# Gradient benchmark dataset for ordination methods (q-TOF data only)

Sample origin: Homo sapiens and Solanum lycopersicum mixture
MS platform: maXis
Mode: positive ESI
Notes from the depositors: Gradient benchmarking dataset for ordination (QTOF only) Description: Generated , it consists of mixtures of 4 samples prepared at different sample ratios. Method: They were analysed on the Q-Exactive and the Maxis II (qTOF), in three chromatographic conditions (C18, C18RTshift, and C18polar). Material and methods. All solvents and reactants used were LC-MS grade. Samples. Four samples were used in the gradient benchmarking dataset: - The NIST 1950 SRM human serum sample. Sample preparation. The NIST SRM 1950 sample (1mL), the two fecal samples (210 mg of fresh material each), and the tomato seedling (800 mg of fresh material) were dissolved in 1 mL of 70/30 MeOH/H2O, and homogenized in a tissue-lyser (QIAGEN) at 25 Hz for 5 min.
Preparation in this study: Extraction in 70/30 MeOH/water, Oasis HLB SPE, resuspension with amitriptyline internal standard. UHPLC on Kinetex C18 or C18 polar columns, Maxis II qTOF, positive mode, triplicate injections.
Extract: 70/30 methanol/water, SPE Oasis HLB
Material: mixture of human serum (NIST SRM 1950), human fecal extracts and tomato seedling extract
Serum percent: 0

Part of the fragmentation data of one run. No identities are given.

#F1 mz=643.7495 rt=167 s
mz <- c(602.0208, 462.1876, 325.1051, 221.1386, 199.0983, 178.1153, 177.1121, 144.0769, 133.0848, 89.0605)
intensity <- c(18, 14, 22, 23, 11, 11, 63, 14, 100, 13)

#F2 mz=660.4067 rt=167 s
mz <- c(658.3622, 613.3389, 287.1478, 265.1711, 221.1348, 188.1017, 177.1118, 144.0777, 133.0844, 89.0594)
intensity <- c(20, 17, 18, 17, 40, 31, 100, 24, 90, 25)

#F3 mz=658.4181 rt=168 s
mz <- c(523.2690, 481.2616, 283.1749, 221.1398, 177.1136, 166.0903, 144.0764, 133.0847, 102.0670, 89.0581)
intensity <- c(11, 12, 28, 29, 73, 13, 21, 100, 15, 29)

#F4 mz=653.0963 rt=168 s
mz <- c(622.0309, 239.1504, 201.0546, 177.1122, 134.0907, 133.0849, 131.0687, 117.0918, 89.0586, 87.0431)
intensity <- c(12, 13, 17, 49, 17, 100, 14, 11, 36, 16)

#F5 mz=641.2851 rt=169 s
mz <- c(462.1866, 352.0899, 351.0863, 326.1109, 325.1073, 323.0906, 307.0954, 293.0805, 265.0847, 201.0531)
intensity <- c(17, 11, 59, 17, 100, 8, 39, 23, 10, 13)

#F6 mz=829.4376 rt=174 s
mz <- c(356.1970, 338.1869, 312.2084, 310.1930, 293.1306, 251.1555, 250.1562, 146.0592)
intensity <- c(8, 9, 4, 14, 4, 13, 100, 7)

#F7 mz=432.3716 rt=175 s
mz <- c(430.3387, 416.3502, 415.3392, 414.3378, 398.3436, 273.2201, 271.2044, 255.2100, 161.1343, 112.0756)
intensity <- c(5, 28, 17, 100, 7, 13, 5, 10, 14, 12)

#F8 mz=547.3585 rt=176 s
mz <- c(426.2723, 425.2590, 424.2612, 423.2484, 422.2376, 302.1981, 301.1886, 300.1814, 299.1765, 275.2036)
intensity <- c(16, 8, 25, 14, 7, 6, 25, 58, 100, 6)

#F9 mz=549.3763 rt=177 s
mz <- c(427.2784, 426.2756, 425.2626, 424.2608, 302.1933, 301.1920, 300.1836, 299.1769, 136.1102, 122.0955)
intensity <- c(18, 75, 30, 97, 13, 100, 19, 32, 7, 4)

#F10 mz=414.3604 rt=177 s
mz <- c(412.2504, 273.2216, 255.2124, 253.1980, 209.0864, 181.0895, 161.1307, 113.0767, 112.0751, 84.0797)
intensity <- c(26, 82, 79, 39, 28, 27, 73, 32, 100, 34)

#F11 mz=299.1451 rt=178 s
mz <- c(263.1070, 245.1004, 209.1017, 202.0810, 146.0699, 145.0641, 134.0668, 133.0648, 107.0483, 105.0667)
intensity <- c(7, 11, 7, 10, 7, 50, 11, 66, 100, 11)

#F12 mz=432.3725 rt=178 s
mz <- c(415.3423, 414.3370, 273.2198, 255.2107, 161.1337, 112.0757)
intensity <- c(27, 100, 11, 7, 11, 21)

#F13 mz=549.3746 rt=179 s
mz <- c(426.2715, 425.2682, 424.2606, 301.1873, 300.1836, 299.1763)
intensity <- c(6, 18, 11, 19, 100, 47)

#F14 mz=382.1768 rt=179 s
mz <- c(251.1149, 250.1128, 194.0503, 183.0506, 182.0500)
intensity <- c(6, 43, 25, 6, 100)

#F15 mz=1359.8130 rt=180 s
mz <- c(481.2955, 455.3165, 453.3014, 438.3084, 437.3060, 419.2947, 391.3003, 235.1331, 203.1799, 201.1649)
intensity <- c(25, 60, 33, 32, 100, 22, 30, 36, 25, 25)

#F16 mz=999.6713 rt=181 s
mz <- c(481.2970, 455.3188, 453.3006, 437.3061, 435.2924, 409.3084, 391.3005, 235.1322, 201.1640, 187.1484)
intensity <- c(25, 45, 24, 100, 24, 22, 46, 45, 32, 39)

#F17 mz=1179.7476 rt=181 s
mz <- c(481.2953, 456.3199, 455.3162, 453.2993, 437.3064, 419.2959, 409.3098, 391.2999, 201.1641, 187.1488)
intensity <- c(53, 33, 100, 52, 99, 35, 45, 52, 31, 31)

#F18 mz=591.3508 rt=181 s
mz <- c(467.2381, 466.2338, 465.2261, 464.2214, 410.2071, 406.2130, 300.1484, 299.1390, 297.1224, 255.2088)
intensity <- c(30, 100, 8, 15, 4, 5, 6, 51, 5, 4)

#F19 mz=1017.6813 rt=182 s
mz <- c(481.2949, 455.3177, 453.2970, 437.3088, 435.2874, 419.2986, 391.3008, 201.1645, 189.1638, 187.1471)
intensity <- c(44, 100, 46, 94, 37, 38, 88, 54, 29, 47)

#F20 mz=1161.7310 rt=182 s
mz <- c(481.2948, 456.3190, 455.3205, 453.2986, 437.3062, 435.2887, 419.2900, 391.3000, 201.1629, 187.1504)
intensity <- c(49, 33, 63, 52, 100, 48, 30, 71, 31, 39)

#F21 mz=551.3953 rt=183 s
mz <- c(428.2866, 427.2779, 426.2751, 425.2672, 302.1940, 301.1910, 300.1851, 299.1748, 166.0881, 136.1118)
intensity <- c(7, 31, 100, 9, 20, 81, 36, 9, 5, 6)

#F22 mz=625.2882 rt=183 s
mz <- c(623.0335, 622.0295, 558.0162, 541.0111, 540.0069, 477.9902, 393.9723, 325.1084)
intensity <- c(32, 100, 6, 4, 18, 6, 5, 5)

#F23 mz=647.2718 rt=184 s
mz <- c(645.2891, 615.2816, 492.1950, 490.1914, 450.1975, 432.1853, 352.0891, 337.1150, 180.1042, 151.0849)
intensity <- c(38, 47, 45, 45, 37, 52, 43, 55, 100, 42)

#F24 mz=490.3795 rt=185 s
mz <- c(472.3446, 431.3347, 430.3311, 413.3268, 412.3210, 383.2936, 274.2251, 273.2227, 255.2130, 161.1316)
intensity <- c(17, 25, 100, 14, 45, 38, 22, 89, 40, 34)

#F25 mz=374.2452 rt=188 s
mz <- c(355.9594, 251.1547, 250.1473, 249.1391, 235.1242, 221.1116, 220.1007, 177.0089, 158.9993, 135.0797)
intensity <- c(6, 15, 100, 70, 36, 23, 24, 6, 7, 7)

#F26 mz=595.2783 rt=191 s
mz <- c(432.1818, 321.0761, 296.1018, 295.0980, 293.0803, 277.0870, 267.1016, 263.0781, 201.0565, 147.0419)
intensity <- c(13, 26, 17, 100, 13, 19, 14, 13, 13, 16)

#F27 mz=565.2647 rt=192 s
mz <- c(402.1683, 292.0690, 291.0653, 266.0892, 265.0863, 263.0707, 247.0781, 237.0926, 171.0434, 121.0639)
intensity <- c(12, 9, 55, 19, 100, 19, 25, 15, 9, 11)

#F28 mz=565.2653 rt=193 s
mz <- c(402.1729, 292.0689, 291.0658, 266.0920, 265.0873, 263.0725, 247.0758, 219.0792, 147.0434, 121.0644)
intensity <- c(13, 11, 52, 22, 100, 25, 31, 10, 10, 14)

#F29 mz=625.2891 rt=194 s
mz <- c(623.0317, 622.0291, 540.0072, 477.9898, 462.1917, 351.0864, 326.1097, 325.1075, 307.0967, 293.0819)
intensity <- c(32, 100, 16, 7, 6, 23, 8, 42, 15, 8)

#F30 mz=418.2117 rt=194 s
mz <- c(290.1342, 289.1300, 245.0990, 244.0968, 243.0855, 131.0681, 130.0652, 119.0489)
intensity <- c(9, 62, 17, 100, 5, 7, 41, 5)

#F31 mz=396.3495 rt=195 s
mz <- c(394.3205, 362.2760, 229.0910, 193.1126, 164.1436, 155.0656, 147.1149, 145.0472, 122.1014, 113.0575)
intensity <- c(60, 46, 48, 59, 100, 62, 49, 55, 47, 47)

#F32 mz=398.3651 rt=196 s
mz <- c(396.3265, 133.9700, 98.0951)
intensity <- c(100, 4, 8)

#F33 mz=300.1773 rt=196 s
mz <- c(215.0703, 197.0588, 187.0771, 170.0699, 169.0639, 149.0602, 142.0723, 141.0697, 112.0762, 103.0548)
intensity <- c(25, 40, 14, 22, 100, 9, 13, 81, 8, 11)

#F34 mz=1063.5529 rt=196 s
mz <- c(607.3461, 446.2979, 445.2956, 427.2840, 331.2280, 325.1144, 295.1039, 163.0596, 145.0484, 115.0388)
intensity <- c(8, 23, 100, 11, 12, 13, 8, 12, 8, 5)

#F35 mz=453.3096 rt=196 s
mz <- c(451.2743, 434.1596, 394.2761, 393.2624, 375.2495, 352.2562, 351.2498, 203.1434, 187.1473, 133.1033)
intensity <- c(18, 23, 28, 47, 88, 18, 100, 20, 16, 26)

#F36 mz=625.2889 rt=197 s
mz <- c(623.0326, 622.0295, 558.0167, 540.0071, 477.9905, 351.0867)
intensity <- c(31, 100, 5, 16, 6, 7)

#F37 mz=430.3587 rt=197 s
mz <- c(413.3172, 412.3207, 288.2004, 287.2029, 273.2252, 271.2055, 255.2126, 161.1337, 126.1256, 114.0910)
intensity <- c(26, 90, 19, 100, 13, 12, 10, 14, 16, 21)

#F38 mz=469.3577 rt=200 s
mz <- c(405.3138, 213.1647, 203.1415, 201.1650, 199.1480, 187.1489, 185.1321, 159.1186, 133.1007, 119.0856)
intensity <- c(65, 77, 53, 100, 72, 85, 44, 54, 51, 45)

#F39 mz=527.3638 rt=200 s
mz <- c(300.1608, 227.1059, 223.1432, 201.0994, 199.1495, 179.0686, 177.0902, 162.0555, 157.1005, 109.1036)
intensity <- c(37, 55, 38, 34, 34, 100, 39, 34, 38, 34)

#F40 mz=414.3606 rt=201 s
mz <- c(397.3305, 396.3264, 271.2067, 254.1993, 253.1959, 175.1120, 159.1167, 157.1010, 147.1160, 145.1001)
intensity <- c(23, 90, 70, 17, 100, 19, 20, 33, 19, 16)

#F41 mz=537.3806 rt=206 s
mz <- c(529.3520, 528.3480, 510.3296, 493.3261, 492.3194, 184.0690, 164.0735, 156.0761, 110.0719, 95.0569)
intensity <- c(10, 18, 23, 13, 26, 9, 9, 100, 33, 9)

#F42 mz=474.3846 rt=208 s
mz <- c(415.3408, 414.3373, 396.3244, 385.3095, 274.2244, 273.2216, 255.2121, 163.1112, 161.1330, 149.0958)
intensity <- c(29, 94, 17, 28, 20, 100, 35, 11, 35, 19)

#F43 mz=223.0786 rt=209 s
mz <- c(214.9896, 210.0131, 209.0117, 208.0318, 207.0319, 192.0024, 190.9993, 171.0126, 169.0338, 155.9756)
intensity <- c(10, 23, 100, 16, 85, 26, 84, 13, 31, 10)

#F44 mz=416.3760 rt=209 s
mz <- c(399.3447, 398.3417, 274.2252, 273.2216, 256.2148, 255.2111, 162.1357, 161.1324, 159.1168, 147.1166)
intensity <- c(24, 91, 18, 98, 15, 73, 11, 100, 11, 18)

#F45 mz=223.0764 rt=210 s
mz <- c(211.0044, 210.0147, 209.0121, 208.0318, 207.0327, 196.9775, 192.0004, 190.9992, 171.0153, 169.0340)
intensity <- c(17, 28, 99, 27, 100, 15, 29, 94, 21, 49)

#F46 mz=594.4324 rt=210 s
mz <- c(307.1547, 306.1557, 304.1403, 147.1169, 144.1012, 135.1172, 121.1012, 107.0846, 93.0689, 84.0806)
intensity <- c(14, 100, 44, 12, 30, 11, 9, 22, 10, 12)

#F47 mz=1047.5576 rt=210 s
mz <- c(592.3532, 591.3556, 430.3044, 429.2999, 411.2900, 325.1114, 315.2305, 295.1003, 163.0614, 145.0500)
intensity <- c(9, 24, 31, 100, 9, 8, 22, 8, 9, 17)

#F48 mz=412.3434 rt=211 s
mz <- c(398.3409, 395.3185, 394.3102, 273.2191, 269.1908, 255.2103, 161.1339, 159.0830, 149.1341, 126.1258)
intensity <- c(25, 32, 100, 53, 77, 34, 46, 18, 59, 19)

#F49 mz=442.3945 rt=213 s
mz <- c(440.2227, 425.2723, 327.1674, 315.1701, 266.2861, 202.0837, 173.1313, 148.0706, 147.1197, 95.0844)
intensity <- c(19, 20, 30, 100, 23, 91, 21, 43, 22, 32)

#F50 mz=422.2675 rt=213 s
mz <- c(385.3117, 295.1440, 293.1858, 286.0238, 180.1014, 168.1017, 150.0897, 131.0675, 130.0647, 108.0798)
intensity <- c(7, 5, 4, 7, 38, 35, 5, 7, 100, 5)

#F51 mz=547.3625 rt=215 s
mz <- c(545.3413, 424.2552, 423.2482, 422.2448, 256.1548, 255.1518)
intensity <- c(5, 5, 29, 100, 7, 34)

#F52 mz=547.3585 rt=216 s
mz <- c(424.2552, 423.2467, 422.2435, 256.1530, 255.1495)
intensity <- c(5, 30, 100, 6, 46)

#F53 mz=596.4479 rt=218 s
mz <- c(307.1560, 306.1543, 305.1478, 304.1375, 180.1015, 163.1497, 149.1298, 144.1009, 137.1302, 84.0813)
intensity <- c(9, 100, 7, 28, 9, 7, 9, 26, 10, 7)

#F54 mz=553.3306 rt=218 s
mz <- c(391.2441, 357.2798, 302.0122, 273.1161, 223.1351, 151.0395, 149.0949, 144.0996, 133.0996, 120.0503)
intensity <- c(63, 58, 100, 56, 76, 57, 65, 61, 57, 55)

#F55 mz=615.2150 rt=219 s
mz <- c(613.3287, 557.1652, 556.1669, 497.1682, 490.1192, 375.0862, 181.1052, 180.1032, 179.0667, 129.0954)
intensity <- c(8, 10, 37, 13, 8, 11, 13, 100, 11, 9)

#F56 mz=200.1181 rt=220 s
mz <- c(198.0923, 185.0858, 184.0743, 110.0557, 109.0520, 108.0437, 107.0716, 106.0660)
intensity <- c(10, 14, 5, 6, 100, 24, 10, 36)

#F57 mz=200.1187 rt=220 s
mz <- c(198.0947, 185.0791, 167.0745, 154.0667, 110.0544, 109.0515, 109.0268, 108.0448, 107.0735, 106.0639)
intensity <- c(5, 10, 9, 5, 18, 100, 6, 17, 5, 9)

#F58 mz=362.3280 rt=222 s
mz <- c(339.2182, 337.2090, 271.2490, 270.2428, 245.9429, 149.0339, 119.0844, 111.0818, 92.0592, 91.0532)
intensity <- c(16, 8, 28, 100, 5, 5, 5, 5, 5, 30)

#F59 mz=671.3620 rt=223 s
mz <- c(602.0505, 597.2698, 510.2703, 509.2713, 421.1289, 365.1070, 347.0957, 331.1928, 327.0661, 314.1359)
intensity <- c(10, 8, 38, 100, 10, 38, 8, 8, 9, 8)

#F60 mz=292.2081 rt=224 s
mz <- c(135.1154, 124.0454, 123.0434, 107.0852)
intensity <- c(11, 10, 100, 6)

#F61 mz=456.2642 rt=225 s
mz <- c(304.2010, 303.1942, 285.1861, 187.1110, 175.1146, 165.0908, 161.0976, 159.0806, 149.0964, 147.0810)
intensity <- c(27, 100, 30, 57, 16, 19, 34, 16, 23, 35)

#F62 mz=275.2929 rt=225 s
mz <- c(257.2673, 256.2621, 230.2478, 212.2380, 137.0594, 109.0637, 106.0869, 102.0900, 88.0764, 81.0683)
intensity <- c(21, 100, 24, 7, 14, 6, 29, 15, 19, 6)

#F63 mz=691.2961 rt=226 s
mz <- c(676.2351, 659.2268, 633.2464, 632.2465, 617.2149, 602.2117, 602.0247, 601.2301, 527.1806, 471.1068)
intensity <- c(81, 37, 43, 70, 50, 53, 100, 89, 39, 42)

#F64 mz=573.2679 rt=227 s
mz <- c(571.3214, 449.1404, 448.1383, 430.1392, 348.2246, 347.2207, 283.0616, 249.0047, 231.0572, 165.0937)
intensity <- c(7, 8, 51, 9, 23, 100, 7, 17, 7, 7)

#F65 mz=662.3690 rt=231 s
mz <- c(602.0361, 410.1692, 409.1643, 342.1918, 341.1859, 339.2067, 324.1905, 220.1218, 203.1191, 121.0637)
intensity <- c(6, 6, 14, 18, 100, 7, 6, 8, 29, 53)

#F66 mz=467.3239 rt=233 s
mz <- c(407.2792, 389.2658, 365.2661, 300.1568, 255.2080, 201.1618, 187.1449, 159.1171, 149.0973, 149.0591)
intensity <- c(35, 30, 100, 16, 28, 18, 17, 21, 41, 15)

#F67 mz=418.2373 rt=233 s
mz <- c(301.1560, 290.1588, 289.1560, 285.1280, 273.2166, 263.0829, 229.1357, 163.1499, 131.0685, 130.0652)
intensity <- c(31, 10, 45, 10, 11, 9, 37, 8, 10, 100)

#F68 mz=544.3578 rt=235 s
mz <- c(491.2953, 490.2958, 337.2559, 319.2432, 236.0928, 227.1447, 218.0816, 209.1306, 199.1499, 162.1113)
intensity <- c(34, 100, 92, 45, 67, 34, 34, 24, 26, 76)

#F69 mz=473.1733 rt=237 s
mz <- c(361.1392, 205.1536, 203.1816, 201.1620, 189.1605, 187.1509, 177.1633, 161.1377, 157.0992, 145.1010)
intensity <- c(75, 57, 74, 79, 69, 100, 84, 68, 52, 90)

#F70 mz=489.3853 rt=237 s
mz <- c(425.3443, 407.3316, 219.1743, 205.1588, 203.1801, 201.1634, 189.1644, 187.1481, 177.1638, 159.1171)
intensity <- c(23, 54, 42, 100, 23, 73, 69, 33, 25, 23)

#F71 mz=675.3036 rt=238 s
mz <- c(662.2443, 661.2474, 660.2437, 646.2260, 645.2411, 644.2404, 643.2388, 573.1987, 556.1915, 555.1844)
intensity <- c(28, 51, 100, 10, 25, 30, 25, 22, 12, 17)

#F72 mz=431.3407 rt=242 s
mz <- c(413.3012, 289.2168, 281.2292, 271.2050, 255.2106, 253.1962, 173.1320, 159.1189, 145.1006, 133.0647)
intensity <- c(14, 25, 15, 100, 15, 46, 16, 19, 17, 84)

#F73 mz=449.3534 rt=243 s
mz <- c(413.3103, 289.2188, 272.2099, 271.2062, 253.1963, 175.1117, 173.1326, 159.1174, 133.0654, 105.0705)
intensity <- c(12, 52, 15, 100, 62, 11, 13, 16, 14, 10)

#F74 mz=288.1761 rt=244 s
mz <- c(152.1058, 139.0974, 138.0911, 136.0443, 135.0450)
intensity <- c(6, 4, 15, 11, 100)

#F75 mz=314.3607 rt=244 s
mz <- c(303.1866, 262.2468, 250.2477, 225.0985, 219.0954, 186.2172, 174.1867, 141.0675, 109.1035, 98.9769)
intensity <- c(27, 30, 30, 31, 27, 100, 87, 26, 35, 28)

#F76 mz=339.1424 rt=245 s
mz <- c(255.1025, 223.0745, 195.0832, 177.0560, 161.0576, 149.0604, 147.0443, 145.0279, 119.0485, 117.0310)
intensity <- c(25, 37, 14, 62, 9, 13, 100, 45, 12, 11)

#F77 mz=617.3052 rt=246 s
mz <- c(540.0108, 477.9875, 415.9814, 413.9843, 393.9708, 336.2607, 335.2573, 283.0199, 282.9825, 265.0081)
intensity <- c(12, 9, 5, 4, 7, 10, 32, 100, 5, 5)

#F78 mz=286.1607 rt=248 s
mz <- c(202.0586, 201.0548, 173.0605, 171.0449, 159.0433, 143.0496, 135.0440, 115.0540)
intensity <- c(14, 100, 6, 17, 6, 19, 24, 20)

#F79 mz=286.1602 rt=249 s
mz <- c(202.0587, 201.0553, 173.0598, 171.0443, 159.0447, 143.0495, 135.0440, 115.0539)
intensity <- c(13, 100, 9, 24, 6, 24, 25, 23)

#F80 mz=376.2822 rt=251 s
mz <- c(303.1905, 302.1868, 293.1880, 292.2029, 275.1765, 218.1290, 209.1293, 208.1441, 147.1170, 133.0985)
intensity <- c(24, 98, 64, 100, 37, 33, 98, 18, 17, 14)

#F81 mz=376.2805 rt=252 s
mz <- c(357.2806, 303.1901, 302.1879, 293.1887, 292.2026, 275.1768, 218.1284, 209.1284, 208.1433, 125.0713)
intensity <- c(13, 20, 100, 51, 97, 42, 29, 66, 19, 15)

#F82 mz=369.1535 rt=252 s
mz <- c(285.1132, 253.0867, 225.0926, 178.0586, 177.0549, 161.0596, 149.0588, 146.0340, 145.0286, 117.0338)
intensity <- c(14, 21, 10, 10, 100, 19, 11, 10, 63, 14)

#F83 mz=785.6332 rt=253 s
mz <- c(473.3204, 416.2833, 415.2807, 391.1141, 358.2843, 357.2802, 339.2649, 209.1508, 184.0722, 147.1204)
intensity <- c(7, 14, 31, 13, 16, 100, 24, 9, 10, 7)

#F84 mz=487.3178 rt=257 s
mz <- c(307.2317, 233.1898, 215.1794, 173.1338, 159.1178, 149.1320, 145.1007, 135.1163, 133.0998, 121.1009)
intensity <- c(35, 100, 89, 47, 51, 61, 56, 77, 39, 53)

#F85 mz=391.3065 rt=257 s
mz <- c(355.2646, 337.2522, 310.2623, 309.2588, 215.1802, 213.1638, 201.1644, 199.1495, 149.1326, 145.1018)
intensity <- c(42, 21, 24, 100, 27, 25, 25, 34, 20, 65)

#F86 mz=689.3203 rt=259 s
mz <- c(673.2624, 672.2708, 671.2706, 660.2659, 659.2677, 658.2659, 657.2573, 557.1982, 556.1866, 498.1799)
intensity <- c(28, 27, 76, 27, 58, 100, 56, 18, 14, 12)

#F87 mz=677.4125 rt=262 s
mz <- c(353.2672, 335.2587, 262.2255, 261.2223, 243.2123, 173.1336, 163.1481, 159.1161, 149.1317, 135.1155)
intensity <- c(16, 23, 20, 100, 25, 9, 9, 7, 10, 9)

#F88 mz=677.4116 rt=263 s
mz <- c(353.2704, 335.2595, 262.2260, 261.2227, 243.2115, 173.1330, 149.1326, 135.1172, 121.1005, 109.1004)
intensity <- c(19, 27, 20, 100, 28, 12, 13, 12, 10, 9)

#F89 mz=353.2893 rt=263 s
mz <- c(261.2212, 147.1167, 135.1175, 133.1007, 131.0854, 121.1004, 109.1010, 105.0701, 95.0853, 93.0687)
intensity <- c(100, 41, 80, 42, 44, 80, 44, 44, 59, 45)

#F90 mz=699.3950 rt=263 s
mz <- c(538.3056, 537.3038, 421.1333, 365.1069, 359.1715, 358.6680, 358.1656, 347.0960, 277.1393, 228.0600)
intensity <- c(22, 100, 10, 12, 10, 35, 76, 8, 26, 11)

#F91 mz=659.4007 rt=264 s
mz <- c(336.2599, 335.2587, 261.2228, 183.0659, 145.0496, 135.1168, 127.0388, 121.1019, 97.0284, 95.0844)
intensity <- c(22, 100, 39, 12, 12, 14, 23, 12, 20, 12)

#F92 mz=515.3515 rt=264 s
mz <- c(515.3489, 335.2574, 261.2221, 243.2115, 173.1359, 159.1151, 149.1333, 135.1164, 121.1003, 107.0854)
intensity <- c(29, 23, 100, 23, 22, 20, 23, 20, 24, 22)

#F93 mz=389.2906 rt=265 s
mz <- c(371.2595, 353.2463, 325.2522, 307.2427, 213.1632, 211.1504, 199.1503, 147.1162, 145.1011, 95.0876)
intensity <- c(21, 30, 96, 31, 35, 23, 46, 100, 32, 17)

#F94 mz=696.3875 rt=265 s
mz <- c(538.3059, 537.3051, 413.2268, 412.2622, 411.2490, 365.1134, 358.6708, 358.1662, 307.2303, 261.2222)
intensity <- c(22, 100, 10, 12, 65, 17, 13, 17, 20, 40)

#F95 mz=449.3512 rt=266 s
mz <- c(317.2503, 306.2184, 305.2108, 299.2391, 287.2005, 281.2276, 269.1890, 189.1642, 159.1168, 145.1004)
intensity <- c(52, 21, 100, 26, 33, 44, 14, 35, 21, 16)

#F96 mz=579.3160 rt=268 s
mz <- c(353.2693, 335.2594, 262.2251, 261.2224, 243.2120, 173.1322, 163.1483, 161.1322, 149.1330, 135.1168)
intensity <- c(19, 12, 21, 100, 23, 10, 10, 6, 10, 9)

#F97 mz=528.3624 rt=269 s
mz <- c(492.3134, 339.2695, 236.0937, 229.1589, 218.0820, 215.1799, 211.1484, 201.1642, 177.1281, 149.1333)
intensity <- c(81, 100, 92, 48, 37, 61, 46, 49, 36, 47)

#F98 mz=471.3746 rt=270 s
mz <- c(407.3336, 205.1596, 201.1633, 189.1649, 187.1483, 177.1645, 175.1501, 173.1344, 147.1166, 135.1192)
intensity <- c(21, 74, 100, 33, 52, 35, 27, 31, 38, 18)

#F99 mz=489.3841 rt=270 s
mz <- c(206.1618, 205.1573, 201.1663, 196.0604, 189.1645, 187.1482, 177.1646, 159.1183, 147.1154, 135.1174)
intensity <- c(24, 93, 100, 33, 35, 58, 29, 24, 69, 24)

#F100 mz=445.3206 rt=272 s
mz <- c(428.2874, 427.2856, 409.2744, 301.1800, 283.1701, 265.1605, 227.1454, 181.1225, 173.0956, 121.0647)
intensity <- c(39, 100, 61, 26, 30, 26, 52, 25, 31, 24)
